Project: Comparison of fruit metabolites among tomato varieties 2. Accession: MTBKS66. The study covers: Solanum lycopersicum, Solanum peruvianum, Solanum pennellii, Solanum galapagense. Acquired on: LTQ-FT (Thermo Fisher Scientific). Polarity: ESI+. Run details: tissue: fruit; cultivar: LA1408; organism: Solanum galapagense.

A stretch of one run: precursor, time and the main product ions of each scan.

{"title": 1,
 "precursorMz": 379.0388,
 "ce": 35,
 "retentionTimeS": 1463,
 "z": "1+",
 "productMz": [309.9995,310.9431],
 "intensity": [32,100]}

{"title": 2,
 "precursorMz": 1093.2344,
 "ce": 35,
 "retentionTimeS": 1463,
 "productMz": [1010.9946,1024.7498,1027.3792,1031.7189,1044.6886,1046.5295,1048.2339,1051.2697,1052.6711,1053.3455,1055.7610,1057.4119,1060.0574,1064.3198],
 "intensity": [10,12,8,33,19,10,13,13,11,30,45,57,61,100]}

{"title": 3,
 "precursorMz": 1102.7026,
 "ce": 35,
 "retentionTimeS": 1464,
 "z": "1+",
 "productMz": [339.0072,485.3638,486.4040,504.1698,607.2709,608.5675,647.2601,648.2257,665.3159,666.3738,989.5023,1044.3970,1074.5474,1084.6053],
 "intensity": [6,10,15,5,8,5,16,29,46,100,6,14,6,39]}

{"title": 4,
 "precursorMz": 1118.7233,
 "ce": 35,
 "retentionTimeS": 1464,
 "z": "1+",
 "productMz": [559.0057,745.4825,793.9467,794.6423,852.5084,906.1694,906.7776,956.7855,989.0127,1008.8745,1074.3190,1086.3503,1091.3110,1100.3970],
 "intensity": [11,60,32,79,23,33,35,24,20,48,33,84,100,16]}

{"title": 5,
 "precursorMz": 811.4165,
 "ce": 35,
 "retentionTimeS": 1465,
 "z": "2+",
 "productMz": [666.1862,666.8638,680.2041,680.9615,723.0283,728.1284,736.9251,788.5182,793.6171,1066.4646,1164.5056,1165.4810,1166.5216,1222.5133],
 "intensity": [7,3,36,12,14,6,100,20,8,8,7,14,5,5]}

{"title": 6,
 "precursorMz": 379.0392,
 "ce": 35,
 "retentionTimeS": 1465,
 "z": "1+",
 "productMz": [309.9336,310.9454],
 "intensity": [28,100]}

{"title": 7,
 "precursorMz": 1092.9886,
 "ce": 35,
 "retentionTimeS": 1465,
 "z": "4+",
 "productMz": [1032.0084,1048.9237,1053.0769,1057.4946,1060.3832,1064.3564,1337.9518,1375.9044,1381.2208,1381.8915,1407.1818,1413.3339,1418.3322,1419.0861],
 "intensity": [12,17,15,22,28,28,12,23,43,11,12,31,12,100]}

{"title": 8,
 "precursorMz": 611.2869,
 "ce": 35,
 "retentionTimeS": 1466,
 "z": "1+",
 "productMz": [195.2067,366.1849,367.2373,369.1661,370.2404,397.2926,398.2569,399.2643,438.3238,448.2164,449.2354,450.3309,579.3250,593.2924],
 "intensity": [11,7,7,9,7,34,59,78,11,13,65,100,43,11]}

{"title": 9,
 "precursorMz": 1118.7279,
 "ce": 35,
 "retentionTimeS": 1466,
 "productMz": [464.3591,890.4539,973.6145,1016.4514,1034.7778,1060.5020,1068.4138,1080.7489,1086.7262],
 "intensity": [54,33,100,20,30,67,41,27,47]}

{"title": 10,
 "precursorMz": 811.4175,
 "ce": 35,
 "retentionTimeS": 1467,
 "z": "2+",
 "productMz": [666.2804,680.2513,680.8859,722.9042,736.7282,737.4691,788.5472,793.2908,793.9787,1066.4198,1164.5433,1165.4812,1166.5570,1222.5161],
 "intensity": [13,47,11,15,100,32,23,6,9,7,7,18,7,7]}

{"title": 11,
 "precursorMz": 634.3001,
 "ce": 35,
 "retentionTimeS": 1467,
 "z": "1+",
 "productMz": [308.1163,323.3041,357.2623,366.2700,367.2797,369.2916,384.1675,451.3388,469.1498,487.2585,505.0471,559.2407,598.1835,616.2102],
 "intensity": [1,1,2,3,7,1,1,2,19,100,2,2,14,6]}

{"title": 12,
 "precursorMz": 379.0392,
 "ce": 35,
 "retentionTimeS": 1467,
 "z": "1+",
 "productMz": [309.9281,310.9211],
 "intensity": [32,100]}

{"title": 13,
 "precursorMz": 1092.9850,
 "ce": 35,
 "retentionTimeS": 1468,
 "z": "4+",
 "productMz": [1035.7306,1044.0577,1048.7550,1051.4808,1052.7939,1055.8040,1057.7212,1060.0657,1064.4836,1375.7019,1380.8417,1381.6233,1412.9027,1418.8601],
 "intensity": [10,7,6,9,11,9,8,42,16,7,33,6,29,100]}

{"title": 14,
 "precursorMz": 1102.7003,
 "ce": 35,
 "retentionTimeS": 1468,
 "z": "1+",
 "productMz": [340.2311,485.1733,486.2944,607.2250,608.3920,647.2332,648.3222,665.1932,666.2248,892.5410,971.4958,1044.1030,1044.7104,1084.4875],
 "intensity": [6,16,18,9,10,14,27,60,100,11,9,11,16,41]}

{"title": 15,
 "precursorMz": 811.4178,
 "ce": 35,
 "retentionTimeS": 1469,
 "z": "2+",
 "productMz": [666.2742,680.3010,681.0816,722.8407,728.1514,736.9507,737.9017,788.4680,793.7990,1066.5688,1164.6339,1165.5566,1166.5692,1222.5397],
 "intensity": [9,38,10,7,5,100,5,14,9,6,7,11,5,6]}

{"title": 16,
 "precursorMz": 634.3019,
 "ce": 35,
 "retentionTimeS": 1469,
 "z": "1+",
 "productMz": [308.1531,357.2264,366.3586,367.2379,384.2009,394.1868,402.0963,451.3901,469.1940,487.2822,505.1879,559.3664,598.1727,616.2166],
 "intensity": [3,3,3,6,1,2,1,3,22,100,1,2,16,7]}

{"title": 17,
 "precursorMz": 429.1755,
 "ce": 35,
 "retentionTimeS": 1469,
 "productMz": [138.9846,249.8330,273.2275,299.3306,315.2199,316.0845,317.2292,359.2242,379.8543,397.8593,408.0403,410.1916,411.3774,412.3978],
 "intensity": [41,74,91,46,74,57,41,56,80,95,41,97,100,57]}

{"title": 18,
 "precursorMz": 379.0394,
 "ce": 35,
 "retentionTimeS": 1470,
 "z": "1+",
 "productMz": [309.9763,310.9598],
 "intensity": [32,100]}

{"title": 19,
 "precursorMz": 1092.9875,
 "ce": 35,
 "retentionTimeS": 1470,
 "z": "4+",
 "productMz": [1055.5942,1056.9551,1057.5637,1059.7996,1064.2778,1337.7372,1363.9384,1369.3898,1374.9706,1375.6239,1380.9056,1412.7422,1413.6115,1418.5713],
 "intensity": [14,12,8,13,17,6,9,9,11,7,28,17,8,100]}

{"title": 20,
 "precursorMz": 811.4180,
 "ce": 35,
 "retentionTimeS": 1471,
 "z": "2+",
 "productMz": [666.3835,679.8137,680.4390,722.8022,736.7659,737.5096,788.4555,793.7816,1066.4323,1164.4363,1165.5332,1166.5251,1222.5399,1223.6316],
 "intensity": [16,7,54,15,100,34,19,5,7,8,19,5,8,5]}

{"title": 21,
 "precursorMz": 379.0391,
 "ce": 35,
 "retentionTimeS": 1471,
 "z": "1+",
 "productMz": [309.9724,310.9843],
 "intensity": [29,100]}

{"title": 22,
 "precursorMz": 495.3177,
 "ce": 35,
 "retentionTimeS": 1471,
 "productMz": [173.0157,209.1144,243.2565,261.3107,279.2699,297.0823,297.9075,315.1508,332.9971,333.6943,414.3705,421.4456,451.0935,477.0237],
 "intensity": [1,1,2,1,18,19,1,11,100,1,2,2,4,6]}

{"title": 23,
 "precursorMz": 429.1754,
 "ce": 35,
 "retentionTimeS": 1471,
 "productMz": [180.9616,198.2005,266.9806,273.2487,303.8231,309.2155,347.6766,352.4229,384.1656,393.0816,399.7336,411.2044,412.1753,419.9910],
 "intensity": [11,10,12,35,32,21,30,10,10,15,9,100,30,17]}

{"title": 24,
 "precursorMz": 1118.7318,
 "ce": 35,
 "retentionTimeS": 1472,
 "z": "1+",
 "productMz": [690.4277,712.5391,795.4787,961.8864,962.6313,999.3246,1004.8096,1064.4600,1074.7507,1092.0892,1100.3630],
 "intensity": [88,21,22,27,53,23,30,46,30,100,24]}

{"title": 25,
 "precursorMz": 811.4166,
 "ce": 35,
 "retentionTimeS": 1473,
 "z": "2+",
 "productMz": [666.2330,680.2484,680.9746,722.8332,728.1374,736.7480,737.4762,788.2504,788.9105,793.6355,1066.4637,1164.4786,1165.4875,1222.5562],
 "intensity": [14,48,20,12,8,100,35,12,11,13,8,8,19,9]}

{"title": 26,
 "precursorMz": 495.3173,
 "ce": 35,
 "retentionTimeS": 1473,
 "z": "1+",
 "productMz": [261.0814,279.2592,297.0742,305.0385,315.1954,333.0706,413.1737,435.1096,449.1872,451.1038,461.5599,477.3154,480.7192],
 "intensity": [3,23,15,1,9,100,2,1,2,2,1,4,2]}

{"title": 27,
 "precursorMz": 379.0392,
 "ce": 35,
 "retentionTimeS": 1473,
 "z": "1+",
 "productMz": [310.0134,310.9787],
 "intensity": [32,100]}

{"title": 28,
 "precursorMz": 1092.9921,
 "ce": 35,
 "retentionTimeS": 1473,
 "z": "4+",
 "productMz": [1031.7787,1052.7676,1055.8616,1057.3654,1060.1080,1064.6418,1341.7855,1364.1198,1375.5748,1381.3586,1403.6807,1412.7062,1413.4833,1419.0455],
 "intensity": [10,8,21,21,37,21,8,8,15,44,8,7,26,100]}

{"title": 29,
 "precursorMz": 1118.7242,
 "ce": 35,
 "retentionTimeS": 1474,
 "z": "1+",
 "productMz": [545.1758,600.1991,623.0798,682.0278,690.3884,776.1018,891.2401,926.3127,955.9143,956.5460,1030.5146,1058.2213,1086.4722,1101.7329],
 "intensity": [18,100,63,43,26,31,29,39,65,30,25,85,60,31]}

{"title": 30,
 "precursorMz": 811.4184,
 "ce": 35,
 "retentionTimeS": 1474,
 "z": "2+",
 "productMz": [666.2070,680.2233,681.0334,722.9980,736.8934,737.9160,788.4408,793.5607,1065.6176,1066.4305,1164.5654,1165.5369,1166.5609,1222.5054],
 "intensity": [13,38,11,11,100,6,17,7,6,5,7,12,5,6]}

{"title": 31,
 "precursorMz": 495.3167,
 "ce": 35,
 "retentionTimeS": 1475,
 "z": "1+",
 "productMz": [261.0722,279.3040,297.1868,315.0837,332.9733,367.2703,434.9889,449.2931,451.0441,465.0286,467.9677,477.1805,478.5393,486.4455],
 "intensity": [3,19,12,15,100,1,3,3,3,3,2,3,2,2]}

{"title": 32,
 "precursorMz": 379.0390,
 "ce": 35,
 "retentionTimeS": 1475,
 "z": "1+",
 "productMz": [310.0023,310.9822],
 "intensity": [31,100]}

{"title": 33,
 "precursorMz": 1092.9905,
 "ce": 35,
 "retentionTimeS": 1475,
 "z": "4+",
 "productMz": [1031.8828,1053.2224,1055.6381,1057.2689,1060.1699,1064.2544,1369.6813,1374.9064,1375.5782,1381.1154,1409.3488,1412.7261,1413.3972,1418.7682],
 "intensity": [8,16,18,13,25,23,8,11,15,42,8,16,13,100]}

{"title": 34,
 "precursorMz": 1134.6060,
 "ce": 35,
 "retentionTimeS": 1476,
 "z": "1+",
 "productMz": [414.4154,1003.2828,1014.5914,1032.4574,1116.5972],
 "intensity": [1,2,3,100,6]}

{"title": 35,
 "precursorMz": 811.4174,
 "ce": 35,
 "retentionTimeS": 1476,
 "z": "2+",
 "productMz": [666.3802,680.2407,680.9622,722.8403,723.5870,736.7640,737.4442,788.4952,793.6365,1066.5082,1164.5646,1165.5120,1166.4622,1222.5018],
 "intensity": [14,51,14,14,4,100,29,22,12,6,10,18,7,8]}

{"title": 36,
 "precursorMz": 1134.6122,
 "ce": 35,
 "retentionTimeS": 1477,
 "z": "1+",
 "productMz": [414.3833,1003.4717,1014.5906,1032.4004,1116.6265],
 "intensity": [2,1,3,100,5]}

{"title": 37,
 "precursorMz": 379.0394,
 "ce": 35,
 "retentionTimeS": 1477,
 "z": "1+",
 "productMz": [310.0112,310.9863],
 "intensity": [28,100]}

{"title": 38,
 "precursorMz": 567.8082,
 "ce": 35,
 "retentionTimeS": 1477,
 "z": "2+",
 "productMz": [319.2298,376.3286,446.8674,473.8774,481.1675,486.7810,488.2563,501.7950,526.1197,531.2409,550.3032,554.1601,559.0403,711.1939],
 "intensity": [28,37,70,47,28,38,28,26,42,28,66,100,26,33]}

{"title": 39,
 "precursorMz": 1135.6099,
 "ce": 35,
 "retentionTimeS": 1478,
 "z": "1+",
 "productMz": [1004.2700,1014.7590,1015.6041,1032.5793,1033.5027,1116.7163,1117.5510],
 "intensity": [1,1,3,39,100,2,8]}

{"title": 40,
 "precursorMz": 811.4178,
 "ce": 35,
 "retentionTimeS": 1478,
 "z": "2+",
 "productMz": [666.3948,680.2722,681.0676,722.7604,727.9908,736.4787,737.1500,788.5550,793.6028,1066.4476,1164.4858,1165.5531,1166.5974,1222.5415],
 "intensity": [15,51,10,14,6,24,100,21,10,5,7,19,5,9]}

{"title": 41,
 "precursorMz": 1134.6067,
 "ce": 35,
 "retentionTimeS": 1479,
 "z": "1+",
 "productMz": [414.3760,576.3876,1014.5084,1032.4017,1116.4937],
 "intensity": [1,1,2,100,7]}

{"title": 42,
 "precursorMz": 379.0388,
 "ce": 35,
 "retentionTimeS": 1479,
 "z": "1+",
 "productMz": [309.9736,310.9474],
 "intensity": [32,100]}

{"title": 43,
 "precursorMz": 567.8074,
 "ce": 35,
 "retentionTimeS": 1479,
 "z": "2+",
 "productMz": [352.8900,357.1035,381.2537,404.8437,447.2161,476.2628,477.3958,501.0209,546.7230,549.3357,550.1899,652.6791,698.9424,711.3340],
 "intensity": [33,42,31,63,34,46,100,36,75,73,94,39,77,51]}

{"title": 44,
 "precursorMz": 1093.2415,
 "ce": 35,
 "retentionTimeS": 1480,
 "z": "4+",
 "productMz": [1051.2476,1053.3936,1056.0115,1059.9717,1064.2843,1329.3611,1374.6813,1375.3744,1376.0170,1380.9553,1381.7157,1407.1154,1413.1371,1418.9036],
 "intensity": [12,22,17,34,35,12,15,18,13,44,15,16,16,100]}

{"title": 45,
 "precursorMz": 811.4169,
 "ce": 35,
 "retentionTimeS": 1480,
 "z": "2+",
 "productMz": [666.4531,680.2064,680.9964,722.7501,736.7557,737.5646,788.5947,793.6431,802.0635,1066.4800,1164.4824,1165.4866,1166.5300,1222.6097],
 "intensity": [14,48,19,13,100,31,21,11,6,6,8,19,6,6]}

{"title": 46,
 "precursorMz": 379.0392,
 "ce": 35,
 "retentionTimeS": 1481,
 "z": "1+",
 "productMz": [309.9857,311.0036],
 "intensity": [30,100]}

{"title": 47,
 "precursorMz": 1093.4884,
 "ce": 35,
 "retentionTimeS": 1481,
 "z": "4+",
 "productMz": [1048.9648,1053.1011,1055.5957,1057.6750,1060.2307,1064.7183,1375.3030,1376.1122,1381.1644,1381.9706,1407.3442,1413.1237,1413.8785,1419.1508],
 "intensity": [10,9,12,12,34,37,18,13,39,13,13,40,11,100]}

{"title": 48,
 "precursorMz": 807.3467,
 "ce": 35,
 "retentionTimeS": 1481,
 "productMz": [613.3408,634.3735,645.1055,652.2951,666.2286,684.1981,695.2360,721.2993,731.3029,739.1579,757.2502,771.2110,775.1883,789.2544],
 "intensity": [9,7,8,10,10,16,7,9,7,11,85,8,100,65]}

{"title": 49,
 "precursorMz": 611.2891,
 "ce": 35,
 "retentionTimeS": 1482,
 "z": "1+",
 "productMz": [195.1530,196.0826,366.2620,367.2056,369.2786,370.2224,397.2038,398.2128,399.2063,438.2673,448.3010,449.2154,450.2354,579.0982],
 "intensity": [13,9,12,13,9,11,40,61,88,15,24,71,100,54]}

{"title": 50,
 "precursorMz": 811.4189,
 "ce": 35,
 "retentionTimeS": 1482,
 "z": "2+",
 "productMz": [666.1500,679.8000,680.4716,723.0127,728.2059,736.9171,737.9117,788.3694,789.0479,794.0130,1066.5437,1164.4698,1165.4651,1166.5344],
 "intensity": [11,6,44,13,5,100,5,14,6,7,6,6,17,5]}

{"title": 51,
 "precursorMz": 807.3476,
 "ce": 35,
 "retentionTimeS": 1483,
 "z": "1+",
 "productMz": [613.1959,634.1658,645.1201,652.1841,666.2460,684.2002,695.2468,721.2008,731.3060,739.2410,757.1575,771.1552,775.1469,789.1916],
 "intensity": [11,5,10,11,9,11,5,6,6,11,80,4,100,58]}

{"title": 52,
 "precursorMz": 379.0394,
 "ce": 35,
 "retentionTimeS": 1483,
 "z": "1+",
 "productMz": [310.0317,310.9525],
 "intensity": [37,100]}

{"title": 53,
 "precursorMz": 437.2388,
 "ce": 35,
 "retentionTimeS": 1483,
 "productMz": [260.8165,275.2862,299.9542,309.6938,345.8401,363.0449,374.0523,382.9369,383.6785,398.6892,409.9975,417.1218,419.0311,421.2726],
 "intensity": [15,15,8,10,12,30,15,100,17,9,11,8,60,9]}

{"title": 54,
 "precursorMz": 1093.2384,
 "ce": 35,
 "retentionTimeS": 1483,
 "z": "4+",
 "productMz": [1052.9860,1055.7773,1057.5024,1060.1042,1064.1757,1064.7954,1375.4733,1380.2625,1381.1034,1412.9015,1413.5469,1418.1554,1418.7750,1419.4263],
 "intensity": [15,16,20,31,22,12,22,11,53,24,13,16,100,29]}

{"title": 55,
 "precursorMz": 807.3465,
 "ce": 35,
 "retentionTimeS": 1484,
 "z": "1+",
 "productMz": [613.3009,634.2432,645.1962,652.2290,666.2302,684.2147,695.1385,721.1741,731.2482,739.2044,757.1744,771.2482,775.2007,789.1791],
 "intensity": [13,6,14,10,5,10,4,6,5,8,61,4,100,44]}

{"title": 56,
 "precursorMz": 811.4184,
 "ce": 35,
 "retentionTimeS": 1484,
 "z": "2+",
 "productMz": [666.2523,680.2634,681.0145,722.8182,728.0981,736.7499,737.4644,788.3846,789.0068,793.5535,1066.4652,1164.6256,1165.5505,1222.5203],
 "intensity": [13,61,14,15,8,100,33,12,8,7,9,11,19,7]}

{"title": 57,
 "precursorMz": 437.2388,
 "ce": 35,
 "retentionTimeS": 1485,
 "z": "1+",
 "productMz": [213.2111,260.9981,270.9854,275.2836,289.2005,345.1865,362.9715,382.8194,383.4486,390.9775,407.3082,419.1175,423.2305,428.1074],
 "intensity": [43,44,32,18,24,23,41,100,56,17,24,94,30,41]}

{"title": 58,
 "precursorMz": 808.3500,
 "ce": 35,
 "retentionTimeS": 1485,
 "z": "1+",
 "productMz": [613.3638,614.2194,645.5495,646.2504,653.1975,685.2708,722.1618,732.2574,740.2927,757.6049,758.2299,772.1191,776.1575,790.2515],
 "intensity": [5,15,4,11,8,8,4,4,8,5,46,3,100,33]}

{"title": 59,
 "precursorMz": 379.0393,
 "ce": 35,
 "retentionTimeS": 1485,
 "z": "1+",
 "productMz": [310.0127,310.9989],
 "intensity": [29,100]}

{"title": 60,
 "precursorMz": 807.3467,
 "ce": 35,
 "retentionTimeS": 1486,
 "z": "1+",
 "productMz": [612.7332,613.3382,634.2534,645.2291,652.1926,666.1979,684.1960,721.0350,731.2488,739.2511,756.6348,757.2548,775.2145,789.1688],
 "intensity": [3,20,4,20,6,3,11,2,4,5,2,28,100,23]}

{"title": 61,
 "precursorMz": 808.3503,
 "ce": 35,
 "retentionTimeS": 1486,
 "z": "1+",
 "productMz": [613.1739,614.2617,635.0704,645.3103,646.2156,652.1902,653.2150,685.2678,722.2578,732.1758,740.3344,758.1371,776.1732,790.1508],
 "intensity": [4,21,2,4,15,2,5,7,3,2,3,32,100,19]}

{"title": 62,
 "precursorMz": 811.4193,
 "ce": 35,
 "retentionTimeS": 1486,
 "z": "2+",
 "productMz": [666.1635,680.2029,680.9709,722.8246,736.7670,737.4559,788.3175,789.1216,793.6688,1066.4526,1164.6826,1165.5425,1166.5149,1222.4984],
 "intensity": [10,44,19,17,100,31,16,7,13,7,8,15,6,8]}

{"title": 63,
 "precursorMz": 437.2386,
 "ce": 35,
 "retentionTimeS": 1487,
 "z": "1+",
 "productMz": [155.0260,217.2151,285.9329,289.2690,306.2473,355.6813,356.3146,369.2315,383.0079,400.9824,409.3880,414.1392,417.2428,419.3859],
 "intensity": [10,11,11,10,27,20,19,12,100,19,15,9,18,44]}

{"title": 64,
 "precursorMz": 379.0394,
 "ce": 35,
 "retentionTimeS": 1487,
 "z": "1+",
 "productMz": [309.8980,310.9473],
 "intensity": [29,100]}

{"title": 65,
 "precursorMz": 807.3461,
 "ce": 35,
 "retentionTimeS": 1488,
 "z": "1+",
 "productMz": [448.2429,490.2550,522.2004,595.3870,612.6252,613.2850,645.1790,652.2051,684.1793,731.2074,739.2001,757.1996,775.1830,789.1637],
 "intensity": [1,2,2,1,2,31,20,7,8,2,2,12,100,9]}

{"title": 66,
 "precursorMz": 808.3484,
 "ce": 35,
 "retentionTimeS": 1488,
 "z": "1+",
 "productMz": [613.3470,614.2072,645.1929,646.1933,652.1870,653.1553,684.0991,685.1367,732.3206,740.3748,758.2399,776.1939,790.1783],
 "intensity": [8,23,3,15,1,5,1,6,1,1,10,100,7]}

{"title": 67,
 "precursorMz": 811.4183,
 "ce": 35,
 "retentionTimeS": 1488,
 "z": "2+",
 "productMz": [666.2011,680.2546,680.9846,722.8455,728.1113,736.9427,737.8460,788.5406,793.6505,1066.4585,1164.5258,1165.5505,1166.5273,1222.5199],
 "intensity": [9,41,13,8,4,100,6,15,9,5,7,18,6,8]}

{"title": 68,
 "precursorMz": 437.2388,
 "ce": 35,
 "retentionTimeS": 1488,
 "productMz": [254.9536,304.7295,324.2667,338.4112,347.0670,348.9839,362.8338,383.1563,408.3507,416.4169,417.0177,422.3199,423.0700,428.2882],
 "intensity": [15,12,17,19,18,16,35,100,19,16,26,13,30,23]}

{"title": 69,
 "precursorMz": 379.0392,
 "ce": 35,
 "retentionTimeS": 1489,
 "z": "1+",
 "productMz": [309.9728,310.9711],
 "intensity": [34,100]}

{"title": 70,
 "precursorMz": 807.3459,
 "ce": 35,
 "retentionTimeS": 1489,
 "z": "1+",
 "productMz": [490.2203,522.2886,613.2225,645.1346,652.2397,684.1948,739.3351,757.1437,775.1828,789.2016],
 "intensity": [2,2,31,15,6,7,1,6,100,3]}

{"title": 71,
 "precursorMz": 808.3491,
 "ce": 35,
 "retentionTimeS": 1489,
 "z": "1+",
 "productMz": [613.2603,614.2714,645.2119,646.1531,653.2635,684.2407,685.1722,740.2213,758.2128,776.1641,790.1225],
 "intensity": [7,24,3,13,4,1,4,1,5,100,2]}

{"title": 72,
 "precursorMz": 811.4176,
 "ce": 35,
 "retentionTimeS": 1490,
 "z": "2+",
 "productMz": [666.3909,680.2451,681.0161,722.8962,727.9589,736.7793,737.4470,788.5506,794.0723,1066.5422,1164.6816,1165.5659,1166.5122,1222.6035],
 "intensity": [14,40,14,10,7,100,28,19,6,6,9,15,6,11]}

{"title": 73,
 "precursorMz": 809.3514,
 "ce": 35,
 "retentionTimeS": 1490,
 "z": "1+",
 "productMz": [613.2264,614.3570,615.3360,645.1351,646.2967,647.2339,654.3499,685.2590,686.2755,759.2361,775.2272,776.4108,777.3140,791.2426],
 "intensity": [6,13,20,2,6,11,3,2,4,5,2,16,100,2]}

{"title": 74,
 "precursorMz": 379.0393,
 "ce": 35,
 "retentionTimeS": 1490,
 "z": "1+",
 "productMz": [309.9810,310.9370],
 "intensity": [30,100]}

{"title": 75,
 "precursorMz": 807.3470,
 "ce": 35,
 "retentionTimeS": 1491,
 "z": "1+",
 "productMz": [448.2222,490.1807,522.0961,595.2388,613.2133,645.1073,652.2762,684.1327,739.2067,757.2583,775.1706,789.1921],
 "intensity": [1,2,1,1,28,15,4,5,1,3,100,2]}

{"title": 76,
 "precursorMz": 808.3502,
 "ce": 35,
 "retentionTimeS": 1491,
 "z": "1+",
 "productMz": [523.1976,613.2280,614.2130,645.3766,646.2852,652.3566,653.2955,684.2395,685.2758,740.3395,758.1714,775.5471,776.2304,790.0810],
 "intensity": [1,7,30,4,12,2,4,1,6,1,4,14,100,2]}

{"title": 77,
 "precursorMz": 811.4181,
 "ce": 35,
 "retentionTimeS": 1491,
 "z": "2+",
 "productMz": [666.2371,680.2112,681.0248,722.9768,727.9822,736.9676,737.9049,788.5093,793.9478,1066.5302,1164.5767,1165.5303,1166.5286,1222.5861],
 "intensity": [8,39,10,12,5,100,6,19,7,8,7,18,6,6]}

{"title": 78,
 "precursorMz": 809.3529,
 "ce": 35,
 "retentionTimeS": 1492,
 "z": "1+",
 "productMz": [613.1679,614.1484,615.1567,645.2905,646.3221,647.2277,653.3126,654.1760,685.2430,686.1623,759.3084,775.3981,777.1537,791.3853],
 "intensity": [4,8,22,1,3,9,2,2,3,4,4,3,100,3]}

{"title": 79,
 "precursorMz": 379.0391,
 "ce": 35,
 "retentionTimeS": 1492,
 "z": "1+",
 "productMz": [309.9524,310.9285],
 "intensity": [31,100]}

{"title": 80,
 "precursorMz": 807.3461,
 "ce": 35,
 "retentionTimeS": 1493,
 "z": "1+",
 "productMz": [448.1548,490.0887,522.2222,613.2916,645.1115,652.2607,684.1503,757.2688,775.1957,789.1667],
 "intensity": [1,1,1,29,15,5,4,4,100,3]}

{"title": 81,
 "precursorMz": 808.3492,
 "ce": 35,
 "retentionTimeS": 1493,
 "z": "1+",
 "productMz": [613.2399,614.1945,645.2687,646.2403,653.1978,684.3109,685.1558,740.2209,758.2217,776.1819,790.1049],
 "intensity": [6,24,2,12,4,1,5,1,4,100,3]}

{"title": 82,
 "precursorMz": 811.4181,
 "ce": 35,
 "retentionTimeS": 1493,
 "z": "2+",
 "productMz": [666.2311,679.9869,680.6110,722.8336,736.9240,737.9883,788.4673,793.6401,802.1099,1066.4856,1164.7234,1165.5833,1166.6160,1222.6094],
 "intensity": [8,13,35,11,100,4,19,6,5,5,7,16,4,6]}

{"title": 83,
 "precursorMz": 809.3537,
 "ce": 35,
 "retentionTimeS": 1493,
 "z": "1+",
 "productMz": [613.2137,614.2608,615.2051,646.2390,647.2023,653.1660,654.1729,685.1972,686.2686,759.2095,775.4017,776.4260,777.2571,791.2895],
 "intensity": [9,21,26,10,11,3,5,3,6,5,4,59,100,5]}

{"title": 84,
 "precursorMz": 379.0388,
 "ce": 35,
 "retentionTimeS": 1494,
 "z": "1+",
 "productMz": [309.9707,310.9591],
 "intensity": [32,100]}

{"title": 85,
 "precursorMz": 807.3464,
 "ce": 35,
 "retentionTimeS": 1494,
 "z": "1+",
 "productMz": [490.2353,522.2374,595.2425,613.1611,645.1496,652.1158,684.1695,739.1220,757.1370,775.1436,789.1443],
 "intensity": [2,2,1,33,20,6,5,1,7,100,6]}

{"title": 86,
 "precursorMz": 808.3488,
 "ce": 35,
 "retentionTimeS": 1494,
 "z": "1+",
 "productMz": [491.1911,523.1874,596.1747,613.3304,614.3046,645.2935,646.2675,653.1369,685.0928,732.2741,740.2482,758.2017,776.1469,790.2242],
 "intensity": [1,1,1,8,24,5,13,5,6,1,2,6,100,5]}

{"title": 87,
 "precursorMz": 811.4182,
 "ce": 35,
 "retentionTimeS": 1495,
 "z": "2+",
 "productMz": [666.2124,680.3914,722.9492,736.8171,737.4892,788.5206,793.2283,794.0304,1065.4639,1066.5781,1164.4629,1165.4559,1166.4543,1222.5161],
 "intensity": [17,63,16,100,22,20,7,7,5,6,9,18,8,9]}

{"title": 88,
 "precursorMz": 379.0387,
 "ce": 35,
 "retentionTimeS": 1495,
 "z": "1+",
 "productMz": [310.0003,310.9806],
 "intensity": [29,100]}

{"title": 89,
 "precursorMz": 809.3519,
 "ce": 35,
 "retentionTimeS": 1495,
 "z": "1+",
 "productMz": [613.2290,614.2246,615.1974,646.1655,647.1888,653.1760,686.2162,758.0829,759.2158,775.5959,776.2597,777.2278,790.2285,791.3272],
 "intensity": [9,34,26,24,10,6,7,11,14,10,100,98,9,11]}

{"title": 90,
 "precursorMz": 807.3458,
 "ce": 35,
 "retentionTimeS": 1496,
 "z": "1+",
 "productMz": [490.2175,522.2112,595.1312,613.1437,627.2140,645.1252,652.1575,666.0110,684.2305,731.2060,739.2148,757.2375,775.1871,789.1940],
 "intensity": [2,3,4,41,2,52,5,1,6,2,3,11,100,8]}

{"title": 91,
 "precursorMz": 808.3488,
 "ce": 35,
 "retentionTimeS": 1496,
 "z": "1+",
 "productMz": [491.0694,596.1373,613.2735,614.3101,645.2977,646.1714,653.2466,685.2065,722.3729,740.1955,757.5872,758.2844,776.1279,790.2176],
 "intensity": [2,2,12,33,8,29,5,5,2,2,2,13,100,8]}
